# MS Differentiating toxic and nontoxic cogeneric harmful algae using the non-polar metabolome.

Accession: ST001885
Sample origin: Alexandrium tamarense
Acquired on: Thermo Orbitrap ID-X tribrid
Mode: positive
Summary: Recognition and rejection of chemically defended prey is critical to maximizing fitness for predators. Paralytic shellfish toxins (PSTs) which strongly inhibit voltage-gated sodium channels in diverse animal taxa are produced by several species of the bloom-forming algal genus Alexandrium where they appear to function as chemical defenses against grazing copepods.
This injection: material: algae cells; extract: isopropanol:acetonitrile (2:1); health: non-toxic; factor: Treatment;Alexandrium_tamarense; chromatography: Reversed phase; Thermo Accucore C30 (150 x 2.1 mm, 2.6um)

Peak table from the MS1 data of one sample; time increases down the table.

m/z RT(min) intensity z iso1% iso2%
1256.736 3.45 1.5e6 1 65 26
405.213 3.45 9.2e5 - - -
436.342 3.45 8.9e5 1 33 -
416.373 3.45 4.4e5 - - -
413.266 3.45 3.7e5 1 28 -
1027.841 3.45 3.1e5 - - -
884.555 3.46 1.7e6 1 41 12
631.433 3.46 1.4e6 1 33 -
780.620 3.46 7.1e5 1 51 -
871.533 3.46 5.7e5 - - -
857.625 3.46 5.7e5 1 73 -
492.405 3.46 5.2e5 - - -
670.504 3.46 5.1e5 1 33 -
794.541 3.46 3.9e5 - - -
1005.859 3.46 3.7e5 1 83 -
642.473 3.47 5.0e5 1 58 -
894.609 3.47 3.9e5 1 52 -
650.536 3.47 3.2e5 1 59 -
654.509 3.48 2.8e6 1 41 9
866.578 3.48 2.6e6 1 53 16
780.599 3.48 2.0e6 1 43 14
837.583 3.48 8.2e5 1 79 -
609.451 3.48 7.2e5 1 61 -
600.463 3.48 3.9e5 1 35 -
744.520 3.48 3.8e5 1 60 -
605.478 3.48 3.4e5 1 41 -
912.656 3.49 1.1e6 1 62 25
724.573 3.49 9.8e5 1 48 -
1164.723 3.49 8.8e5 1 68 27
633.452 3.49 4.8e5 1 52 -
938.672 3.49 3.5e5 1 56 -
810.573 3.49 3.5e5 1 70 -
1590.023 3.49 3.2e5 - - -
638.478 3.50 1.2e6 1 43 -
899.672 3.50 1.0e6 1 64 23
690.531 3.50 1.0e6 1 46 -
788.526 3.50 6.2e5 1 30 -
624.462 3.50 6.0e5 1 48 -
922.677 3.50 6.0e5 1 71 -
943.662 3.50 4.7e5 1 79 -
1320.886 3.50 3.2e5 1 60 27
1417.972 3.50 3.1e5 - - -
1585.569 3.51 3.1e6 2 184 -
787.523 3.51 2.6e6 1 18 7
1568.041 3.51 2.0e6 1 87 49
854.602 3.51 7.1e5 1 59 -
572.467 3.51 7.1e5 - - -
523.472 3.51 5.3e5 1 38 -
800.604 3.51 5.2e5 - - -
847.641 3.51 4.8e5 1 60 42
1588.548 3.51 4.7e5 1 56 -
812.556 3.52 1.8e6 1 51 16
837.583 3.52 1.2e6 1 54 15
868.618 3.52 5.7e5 1 54 24
662.478 3.52 5.5e5 1 57 -
953.691 3.52 4.8e5 - - -
870.562 3.52 4.4e5 1 56 -
313.274 3.52 3.9e5 - - -
703.511 3.52 3.8e5 - - -
852.635 3.52 3.5e5 1 64 -
1976.826 3.52 3.2e5 2 202 -
792.562 3.52 2.6e6 1 53 12
766.547 3.52 9.8e5 1 48 12
1210.813 3.52 6.4e5 1 85 -
793.823 3.52 5.6e5 - - -
1591.026 3.52 4.6e5 - - -
447.347 3.52 4.2e5 1 36 -
279.159 3.52 3.4e5 - - -
835.568 3.53 6.3e5 - - -
820.593 3.53 4.3e5 1 46 -
718.562 3.53 4.2e5 - - -
622.504 3.53 3.4e5 - - -
652.494 3.53 3.1e5 - - -
930.615 3.54 6.5e5 1 68 -
952.687 3.54 6.0e5 - - -
674.536 3.54 3.8e5 1 52 -
811.462 3.55 6.0e5 - - -
859.576 3.56 5.9e5 - - -
736.594 3.56 5.0e5 - - -
767.542 3.56 3.9e5 - - -
842.578 3.57 2.1e6 1 62 -
813.607 3.57 6.0e5 - - -
809.038 3.57 3.5e5 - - -
173.449 3.58 1.3e6 - - -
770.593 3.58 1.0e6 - - -
491.450 3.58 8.4e5 - - -
1099.638 3.58 6.3e5 1 74 -
807.574 3.59 1.3e6 1 60 -
858.573 3.59 9.3e5 - - -
423.431 3.59 5.7e5 - - -
762.528 3.59 5.7e5 - - -
758.543 3.59 3.6e5 - - -
623.503 3.60 8.5e5 - - -
821.270 3.60 7.0e5 - - -
750.528 3.60 6.0e5 - - -
906.615 3.60 5.1e5 - - -
1851.162 3.60 4.5e5 - - -
822.286 3.60 3.9e5 - - -
203.780 3.60 3.8e5 - - -
335.258 3.60 3.3e5 - - -
490.447 3.61 2.9e6 - - -
883.533 3.61 1.3e6 1 50 -
812.604 3.61 9.9e5 1 56 -
173.448 3.61 8.9e5 - - -
808.049 3.61 6.8e5 - - -
392.288 3.61 4.4e5 - - -
771.596 3.61 3.4e5 - - -
905.515 3.62 1.2e6 1 46 -
352.357 3.62 6.6e5 - - -
654.509 3.63 2.3e6 1 44 9
1636.096 3.63 5.8e5 - - -
602.478 3.63 4.7e5 - - -
840.635 3.64 2.6e6 1 61 28
631.433 3.64 2.6e6 1 41 14
770.578 3.64 2.6e6 1 44 -
907.558 3.64 9.5e5 1 62 -
1477.080 3.64 7.6e5 1 90 -
824.603 3.64 6.1e5 - - -
563.467 3.64 5.6e5 - - -
1625.073 3.64 3.2e5 - - -
576.466 3.64 2.3e6 1 52 -
553.390 3.64 1.5e6 - - -
1495.085 3.64 1.2e6 1 119 61
889.576 3.64 7.1e5 1 63 -
674.535 3.64 3.9e5 - - -
748.549 3.64 3.7e5 - - -
575.445 3.64 3.3e5 - - -
604.461 3.64 3.1e5 - - -
618.513 3.65 1.7e6 1 42 -
698.499 3.65 1.5e6 1 46 13
632.528 3.65 1.2e6 1 39 -
907.608 3.65 7.2e5 1 57 -
939.512 3.65 6.2e5 1 58 -
936.587 3.65 6.1e5 - - -
680.525 3.66 2.1e6 1 48 -
966.682 3.66 1.8e6 1 66 25
726.531 3.66 1.1e6 1 53 18
952.616 3.66 4.1e5 - - -
635.467 3.66 4.1e5 - - -
657.449 3.67 2.5e6 1 38 11
892.594 3.67 4.7e5 1 56 26
782.593 3.67 4.0e5 - - -
624.462 3.67 3.9e5 1 37 -
795.573 3.68 1.3e6 1 51 20
768.577 3.68 1.2e6 1 43 -
851.599 3.68 9.1e5 1 80 -
1315.909 3.68 5.3e5 1 74 49
940.687 3.68 4.9e5 1 52 -
786.624 3.68 4.2e5 1 52 -
686.572 3.68 4.2e5 1 33 -
512.504 3.68 3.5e5 - - -
664.494 3.69 2.1e6 1 53 10
849.584 3.69 8.1e5 1 59 -
411.431 3.69 6.9e5 1 22 -
692.525 3.69 4.8e5 1 46 -
669.449 3.69 4.7e5 1 46 -
800.604 3.70 2.7e6 - - -
692.567 3.70 8.6e5 1 28 -
956.631 3.70 3.4e5 1 67 -
391.284 3.71 1.5e6 - - -
641.457 3.71 5.8e5 1 60 17
331.227 3.71 5.3e5 1 27 -
749.437 3.71 5.1e5 1 50 -
825.584 3.71 3.7e5 - - -
437.346 3.71 3.2e5 - - -
703.505 3.72 2.0e6 1 40 -
659.467 3.72 1.4e6 1 57 14
405.213 3.72 1.0e6 1 24 -
478.389 3.72 9.2e5 1 36 -
865.638 3.72 7.9e5 1 57 17
640.588 3.72 6.1e5 1 39 -
863.626 3.72 5.6e5 1 56 79
836.555 3.72 4.6e5 1 32 -
688.491 3.72 4.3e5 1 54 -
760.588 3.72 3.9e5 1 61 -
385.274 3.72 3.7e5 1 31 -
858.645 3.73 2.3e6 1 64 20
1339.908 3.73 1.9e6 1 100 44
697.423 3.73 1.3e6 1 45 13
492.405 3.73 4.6e5 1 46 -
746.572 3.73 4.5e5 1 44 -
798.588 3.74 2.3e6 1 48 -
1149.654 3.74 1.8e6 1 68 22
924.692 3.74 1.3e6 1 62 25
821.589 3.74 1.3e6 - - -
812.544 3.74 8.1e5 1 40 14
766.547 3.75 1.5e6 1 51 -
771.502 3.75 7.6e5 1 64 -
436.342 3.76 1.2e6 - - -
416.373 3.76 5.9e5 - - -
1044.668 3.76 5.0e5 1 65 -
838.559 3.76 4.4e5 - - -
922.677 3.76 3.6e5 1 49 -
656.525 3.77 2.9e6 1 50 -
838.619 3.77 2.1e6 1 59 18
797.518 3.77 1.7e6 1 57 13
717.526 3.77 5.5e5 1 33 -
1291.908 3.77 3.5e5 1 101 -
820.593 3.77 3.3e5 - - -
937.586 3.78 6.3e5 1 49 -
